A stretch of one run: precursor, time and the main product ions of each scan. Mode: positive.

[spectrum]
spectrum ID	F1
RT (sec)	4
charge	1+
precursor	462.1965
            m/z  norm. int. [%]
        83.0505              12
        99.0445              20
       111.0443              22
       129.0561               9
       155.0701             100
       156.0760              11
       173.0811              15
       215.0913              28
       431.1909              56
       432.1937              19

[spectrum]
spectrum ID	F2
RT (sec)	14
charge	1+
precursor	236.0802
            m/z  norm. int. [%]
       155.0702              24
       163.0276              12
       169.9326              19
       183.9121              22
       201.9227              21
       203.9384              19
       213.9225             100
       219.9330              11
       231.9328              13
       236.0803              31

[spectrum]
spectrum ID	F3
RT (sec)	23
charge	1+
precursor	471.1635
            m/z  norm. int. [%]
       112.8959               3
       129.1024               3
       174.8964               2
       180.9065               2
       196.8784               6
       198.8768               2
       212.8521              12
       214.8520               4
       226.1186               2
       471.1626             100

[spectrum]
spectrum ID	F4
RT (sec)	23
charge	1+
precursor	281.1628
            m/z  norm. int. [%]
       112.8959               6
       114.0916              47
       114.8935               4
       115.0949               3
       150.0774               7
       158.1176              13
       182.9033               3
       219.0761               7
       245.1858             100
       246.1891              14

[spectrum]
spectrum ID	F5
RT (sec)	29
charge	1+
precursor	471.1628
            m/z  norm. int. [%]
        86.0977               1
       471.1626             100

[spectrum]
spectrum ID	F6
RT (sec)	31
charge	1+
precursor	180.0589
            m/z  norm. int. [%]
       111.9686               2
       123.0442               3
       130.9819               5
       136.0756               9
       147.0791               3
       159.0130              13
       165.0377               6
       165.0567               3
       176.9765               3
       180.0589             100

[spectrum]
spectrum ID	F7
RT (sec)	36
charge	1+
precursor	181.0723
            m/z  norm. int. [%]
       113.9654              19
       130.9837               4
       131.9761              10
       136.0776               5
       137.0841               5
       138.0681              13
       141.9607               3
       158.9790               3
       159.9715               5
       181.0749             100

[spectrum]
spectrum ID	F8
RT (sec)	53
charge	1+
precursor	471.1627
            m/z  norm. int. [%]
        86.0970               7
        87.0564               1
       133.0607               4
       471.1625             100

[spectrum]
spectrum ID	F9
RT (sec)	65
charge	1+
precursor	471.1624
            m/z  norm. int. [%]
        84.0457               2
        86.0970              15
        87.0567               2
       133.0607              10
       226.0841               1
       246.1473               2
       294.1485               1
       311.1733               1
       391.1645               1
       471.1625             100

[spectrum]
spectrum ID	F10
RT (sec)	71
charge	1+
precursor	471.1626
            m/z  norm. int. [%]
        86.0969              10
        87.0566               2
       133.0625               9
       139.1702               1
       246.1466               1
       294.1494               1
       391.1657               1
       418.1618               1
       449.5152               1
       471.1626             100

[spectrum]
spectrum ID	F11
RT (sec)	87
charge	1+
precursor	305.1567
            m/z  norm. int. [%]
        84.0456               1
       120.0821               1
       134.0288               1
       155.0716               1
       159.0490               1
       176.0758               1
       233.0738               1
       253.8842               1
       305.1568             100

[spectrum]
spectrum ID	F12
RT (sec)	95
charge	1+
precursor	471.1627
            m/z  norm. int. [%]
        84.0455               4
        86.0969              98
       127.0882              23
       129.1033               5
       134.0462               5
       155.0837              14
       181.0632               5
       247.1310               4
       283.1807               4
       471.1625             100

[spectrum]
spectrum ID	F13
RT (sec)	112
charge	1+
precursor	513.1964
            m/z  norm. int. [%]
       151.0341              19
       173.0186               6
       173.0808               3
       257.0500              14
       257.0990              13
       258.0512               2
       259.0796               5
       279.0813             100
       280.0847              13
       385.0973               3

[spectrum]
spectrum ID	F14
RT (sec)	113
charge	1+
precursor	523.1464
            m/z  norm. int. [%]
       116.9635               3
       160.9894               3
       179.0001              29
       271.0260              16
       288.0286              18
       289.0365             100
       290.0394              17
       291.0378               7
       306.0391               4
       307.0449               3

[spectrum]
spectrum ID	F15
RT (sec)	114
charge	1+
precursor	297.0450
            m/z  norm. int. [%]
        89.0603               4
       103.0756               4
       142.9836               3
       187.0106               4
       209.0285              13
       227.0392               6
       253.0547             100
       254.0569              21
       255.0569               6
       297.0461               5

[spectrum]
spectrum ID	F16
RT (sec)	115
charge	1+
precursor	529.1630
            m/z  norm. int. [%]
       136.0619               8
       185.0125               6
       213.1267               4
       257.1033               4
       295.0551             100
       296.0587              14
       297.0353              10
       297.0629               4
       313.0573              25
       529.1573              15

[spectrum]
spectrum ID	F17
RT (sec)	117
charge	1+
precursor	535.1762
            m/z  norm. int. [%]
       127.0867               5
       151.0342              20
       155.0819               4
       173.0187               6
       214.0621               3
       279.0382               3
       279.0814             100
       280.0848              12
       301.1273              17
       535.1784               6

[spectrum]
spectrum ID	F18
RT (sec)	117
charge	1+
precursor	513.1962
            m/z  norm. int. [%]
       151.0340              19
       173.0185               6
       173.0832               3
       253.0546               2
       257.0498              12
       257.0990              12
       259.0755               5
       279.0812             100
       280.0846              13
       385.0965               3

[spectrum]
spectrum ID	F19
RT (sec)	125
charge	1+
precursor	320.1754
            m/z  norm. int. [%]
       319.1723             100
       320.1225               4
       320.1756              52

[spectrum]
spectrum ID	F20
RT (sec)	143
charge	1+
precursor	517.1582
            m/z  norm. int. [%]
       203.0227               2
       229.0383               3
       273.0643               4
       301.0592             100
       302.0626              15
       319.0698              36
       320.0732               5

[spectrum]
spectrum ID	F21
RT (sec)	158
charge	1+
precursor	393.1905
            m/z  norm. int. [%]
        86.0969               5
       110.0715               5
       149.0233              18
       150.0268               9
       151.0303               2
       167.0359               2
       225.1021               4
       235.1189               4
       257.1354              10
       393.1903             100

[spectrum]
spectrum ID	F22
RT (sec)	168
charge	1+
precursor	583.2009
            m/z  norm. int. [%]
       303.0948             100
       304.0980              18

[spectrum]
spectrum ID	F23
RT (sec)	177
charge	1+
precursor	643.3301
            m/z  norm. int. [%]
       643.1757               3
       643.3302             100

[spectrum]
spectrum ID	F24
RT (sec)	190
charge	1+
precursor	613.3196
            m/z  norm. int. [%]
       613.3193             100

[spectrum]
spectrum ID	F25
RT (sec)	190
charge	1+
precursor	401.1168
            m/z  norm. int. [%]
        89.0602               8
       103.0757              11
       133.0859               6
       163.0277              36
       181.0382               9
       273.0643             100
       274.0676              14
       291.0748              37
       292.0781               5
       401.1145              50

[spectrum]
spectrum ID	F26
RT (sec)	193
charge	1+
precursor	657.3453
            m/z  norm. int. [%]
       657.2383               3
       657.3456             100

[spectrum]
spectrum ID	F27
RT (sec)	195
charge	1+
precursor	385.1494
            m/z  norm. int. [%]
        87.0447               4
        89.0602              20
       103.0757             100
       104.0789               5
       133.0860              11
       147.1015              34
       149.0709               7
       193.0968               7
       219.0763              18
       385.1465              44

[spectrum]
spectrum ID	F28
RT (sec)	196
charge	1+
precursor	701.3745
            m/z  norm. int. [%]
       701.3718             100

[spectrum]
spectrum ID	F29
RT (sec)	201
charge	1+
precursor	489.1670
            m/z  norm. int. [%]
       163.0276              27
       181.0382               6
       251.0799              99
       252.0832              10
       255.0536               8
       273.0642              39
       291.0748              10
       361.1167              34
       362.1200               6
       489.1661             100

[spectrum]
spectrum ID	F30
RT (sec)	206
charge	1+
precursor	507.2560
            m/z  norm. int. [%]
       507.2566             100

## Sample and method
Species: Homo sapiens
Instrument: Q Exactive
Study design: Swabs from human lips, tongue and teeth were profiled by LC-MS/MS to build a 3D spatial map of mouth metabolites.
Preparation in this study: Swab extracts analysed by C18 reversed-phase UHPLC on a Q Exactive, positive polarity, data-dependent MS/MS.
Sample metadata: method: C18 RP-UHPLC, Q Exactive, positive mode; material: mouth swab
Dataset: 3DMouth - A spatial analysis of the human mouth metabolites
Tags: Human, Swab, Mouth, Teeth
